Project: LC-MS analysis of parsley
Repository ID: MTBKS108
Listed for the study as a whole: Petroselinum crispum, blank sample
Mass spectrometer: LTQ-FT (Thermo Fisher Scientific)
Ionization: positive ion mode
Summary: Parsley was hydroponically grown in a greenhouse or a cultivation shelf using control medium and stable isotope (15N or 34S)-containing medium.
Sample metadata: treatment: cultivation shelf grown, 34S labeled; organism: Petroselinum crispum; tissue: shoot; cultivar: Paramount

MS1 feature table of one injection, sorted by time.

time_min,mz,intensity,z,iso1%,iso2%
59.56,983.3218,6.8e4,1,38,8
59.56,807.2013,4.0e4,1,24,6
59.56,789.1912,2.2e4,-,-,-
59.64,703.1902,1.8e4,1,25,6
59.70,953.2399,4.3e4,1,33,10
59.70,989.7879,2.9e4,2,78,-
59.70,1117.2881,2.5e4,1,45,-
59.75,990.0391,3.1e4,-,-,-
59.96,395.0984,6.4e4,-,-,-
59.96,370.6246,2.1e4,2,35,-
60.00,661.2909,1.4e5,1,29,3
60.00,1289.5959,1.2e5,1,71,15
60.00,613.2702,8.6e4,1,28,3
60.00,667.2791,6.0e4,1,21,5
60.00,676.3394,5.8e4,1,26,-
60.00,522.2273,2.1e4,1,16,-
60.00,698.2100,2.0e4,-,-,-
60.00,662.3246,1.6e4,1,38,-
60.04,699.2166,8.8e4,1,25,5
60.04,690.3558,8.3e4,1,27,4
60.04,672.2575,2.2e4,2,56,-
60.04,664.2724,1.7e4,2,84,-
60.19,664.3108,2.3e4,1,28,-
60.28,629.2633,6.6e4,1,30,4
60.32,953.2399,3.8e4,1,30,-
60.32,989.7881,2.6e4,-,-,-
60.32,645.2597,2.2e4,1,29,-
60.37,749.2317,2.4e4,1,28,7
60.46,422.2393,7.8e4,1,13,-
60.46,500.1594,1.7e4,1,12,8
60.46,443.1691,1.6e4,1,13,-
60.46,387.2024,1.6e4,1,13,-
60.68,305.1025,3.2e4,-,-,-
60.77,1037.3525,5.5e4,1,44,8
60.91,935.3568,4.6e4,1,36,8
61.05,305.1027,2.9e4,-,-,-
61.20,439.3582,2.5e4,1,18,-
61.24,793.3873,1.1e5,1,36,6
61.24,828.4250,6.6e4,1,24,5
61.24,811.3983,4.5e4,1,23,4
61.24,649.3451,2.5e4,1,18,-
61.33,542.2613,1.8e4,1,18,-
61.38,305.1027,2.9e4,-,-,-
61.52,348.2751,1.6e4,-,-,-
61.76,919.3170,9.6e4,-,-,-
61.76,919.1171,7.4e4,1,9,-
61.76,918.9181,2.7e4,1,83,-
61.76,348.2753,2.2e4,1,13,-
61.86,919.5170,8.3e4,1,3,-
61.86,919.7181,4.8e4,-,-,-
61.91,1148.3969,1.0e5,-,-,-
62.19,244.1914,2.8e4,1,10,-
62.29,1111.8832,2.2e4,-,-,-
62.34,890.3034,1.1e5,1,3,-
62.34,890.1034,8.9e4,-,-,-
62.34,890.5036,8.4e4,1,3,-
62.34,890.7046,4.7e4,-,-,-
62.34,889.9041,2.7e4,-,-,-
62.34,324.2080,1.9e4,-,-,-
62.48,890.9063,1.8e4,-,-,-
62.78,271.0607,2.6e4,1,9,-
62.78,305.1028,2.4e4,-,-,-
62.92,1036.5123,1.6e4,1,46,13
63.17,996.0391,1.0e5,-,-,-
63.31,995.7919,2.6e4,-,-,-
63.36,1327.7223,5.3e4,3,219,-
63.36,659.2744,3.0e4,1,24,-
63.36,677.2849,2.6e4,1,23,4
63.36,661.2895,2.6e4,1,26,-
63.51,324.2075,1.9e4,-,-,-
63.66,316.2851,1.3e5,1,16,-
63.81,1006.4996,2.0e4,1,42,9
63.86,365.1965,8.0e4,1,15,-
64.10,305.1026,2.0e4,-,-,-
64.95,631.3339,1.0e5,1,30,4
64.95,469.2804,8.9e4,1,22,1
64.95,687.3005,6.0e4,1,21,3
64.95,325.2378,5.7e4,1,14,-
64.95,671.3267,3.2e4,1,23,-
64.95,487.2914,1.6e4,1,17,-
64.95,352.1356,1.6e4,-,-,-
65.04,811.2470,6.9e4,1,33,5
65.12,538.2642,1.4e5,1,27,2
65.12,230.2483,2.9e4,1,10,-
65.21,777.2621,8.7e4,1,35,5
65.39,668.2783,1.6e4,2,63,-
65.44,343.2958,1.2e5,1,17,1
65.72,1014.0927,1.7e4,-,-,-
65.82,305.1025,1.8e4,-,-,-
65.97,667.2396,6.7e4,1,33,5
65.97,1018.4976,2.2e4,1,42,-
66.17,649.3448,2.3e4,1,20,-
66.17,666.3714,2.3e4,1,19,-
66.17,187.0393,2.1e4,-,-,-
66.30,187.0391,1.0e5,-,-,-
66.35,541.1347,1.7e4,1,22,-
66.44,814.2709,1.6e4,-,-,-
66.57,1013.8409,1.6e4,1,33,-
66.62,1018.0852,1.3e5,-,-,-
66.66,1017.0853,8.5e4,-,-,-
66.70,1007.2823,2.7e4,2,66,-
66.70,1007.0316,1.6e4,2,185,-
66.80,187.0391,1.1e5,-,-,-
66.85,1356.7817,6.8e4,-,-,-
66.85,1355.7821,2.1e4,3,338,-
67.00,1357.1173,2.7e4,1,9,-
67.05,1014.3435,1.6e4,-,-,-
67.20,636.3125,6.8e4,1,22,3
67.29,217.0495,2.2e4,-,-,-
67.43,1211.4008,3.3e4,-,-,-
67.57,1209.9015,5.8e4,-,-,-
67.57,979.9081,1.7e4,1,11,-
67.61,979.5068,3.9e4,-,-,-
67.61,979.1067,3.3e4,-,-,-
67.61,969.1257,1.9e4,-,-,-
67.66,968.9244,3.0e4,-,-,-
67.75,968.5236,5.9e4,1,8,-
67.75,968.7239,4.6e4,-,-,-
67.75,979.3069,4.1e4,1,17,-
67.75,968.3233,3.6e4,1,35,-
67.75,979.7073,3.6e4,1,8,-
67.75,976.1124,1.8e4,-,-,-
67.80,1211.6531,1.6e4,-,-,-
68.34,583.2561,4.8e4,1,28,-
68.62,328.2850,6.2e4,1,15,-
68.92,1002.7870,5.3e4,-,-,-
68.97,1016.5145,5.4e4,2,194,-
68.97,1336.3830,2.7e4,3,216,-
68.97,1002.5368,2.6e4,-,-,-
68.97,1016.2649,2.3e4,-,-,-
68.97,1012.7710,2.2e4,2,72,-
69.01,1016.7641,9.2e4,2,76,-
69.01,1336.9434,3.1e4,3,212,-
69.01,1013.0223,2.6e4,1,15,-
69.01,1343.0486,2.0e4,1,30,26
69.01,1343.3819,1.7e4,1,17,19
69.24,282.1855,4.2e4,1,13,-
69.24,617.4213,1.9e4,1,35,6
69.44,1007.0401,2.1e4,1,9,-
69.49,645.2937,2.9e4,1,24,3
69.49,1006.7899,1.8e4,2,69,-
69.58,636.3125,1.1e5,1,31,3
69.77,245.0811,1.5e4,-,-,-
69.90,228.1960,3.1e4,-,-,-
70.04,228.1960,4.0e4,1,9,-
70.31,650.3272,9.0e4,1,28,4
70.36,1455.4247,2.0e4,3,247,-
70.36,287.0916,2.0e4,1,14,-
70.41,1105.7960,3.5e4,1,22,5
70.41,1106.2972,2.1e4,1,16,-
70.45,1091.8171,7.7e4,-,-,-
70.45,1105.5458,3.6e4,2,126,-
70.45,1101.8046,1.6e4,1,13,-
70.55,617.4207,3.2e4,1,33,5
70.74,583.2554,9.5e4,1,29,4
70.83,248.0638,1.8e4,-,-,-
70.83,607.1666,1.7e4,-,-,-
70.96,248.0635,5.5e4,1,8,-
71.11,402.5538,2.1e4,2,41,-
71.15,482.0753,1.7e4,2,49,-
71.22,387.5484,5.8e4,2,38,-
71.22,467.0700,3.3e4,2,57,-
71.22,475.0561,1.8e4,2,47,-
71.25,330.3000,1.5e4,1,22,-
71.33,364.5571,3.4e4,-,-,-
71.33,243.0527,1.7e4,1,17,-
71.36,202.0261,6.5e4,1,11,-
71.36,560.0854,4.5e4,2,65,-
71.36,533.0158,2.8e4,1,27,-
71.36,285.0356,2.7e4,2,33,-
71.40,372.5432,1.3e5,2,36,-
71.40,460.0509,4.3e4,2,58,-
71.40,843.0916,1.6e4,-,-,-
71.43,452.0648,9.9e4,2,47,-
71.43,582.1917,2.3e4,2,67,-
71.43,574.2061,2.2e4,2,56,-
71.43,730.2842,2.1e4,1,45,8
71.47,659.3622,1.1e5,1,27,5
71.47,497.3101,6.9e4,1,25,-
71.47,202.0261,5.8e4,1,12,-
71.47,353.2684,5.8e4,1,22,-
71.47,715.3285,3.5e4,1,43,-
71.47,699.3548,2.7e4,1,32,-
71.47,515.3208,2.1e4,1,31,-
71.50,474.1710,3.0e4,2,54,-
71.81,327.2714,1.7e4,1,14,-
71.90,341.2510,1.7e4,1,14,-
71.95,249.2063,1.7e4,-,-,-
72.16,583.2563,1.8e4,1,30,-
72.20,418.2230,8.7e4,1,17,1
72.20,432.2387,6.3e4,1,18,2
72.20,409.1629,2.8e4,1,16,-
72.20,405.0976,1.7e4,1,19,-
72.37,249.2063,8.9e4,1,11,-
72.37,271.1883,3.9e4,1,9,-
72.66,509.2722,1.1e5,-,-,-
72.66,514.2507,5.9e4,2,49,-
72.66,995.5552,5.4e4,1,45,-
72.66,990.6008,4.2e4,1,48,13
72.66,307.2271,3.9e4,1,13,-
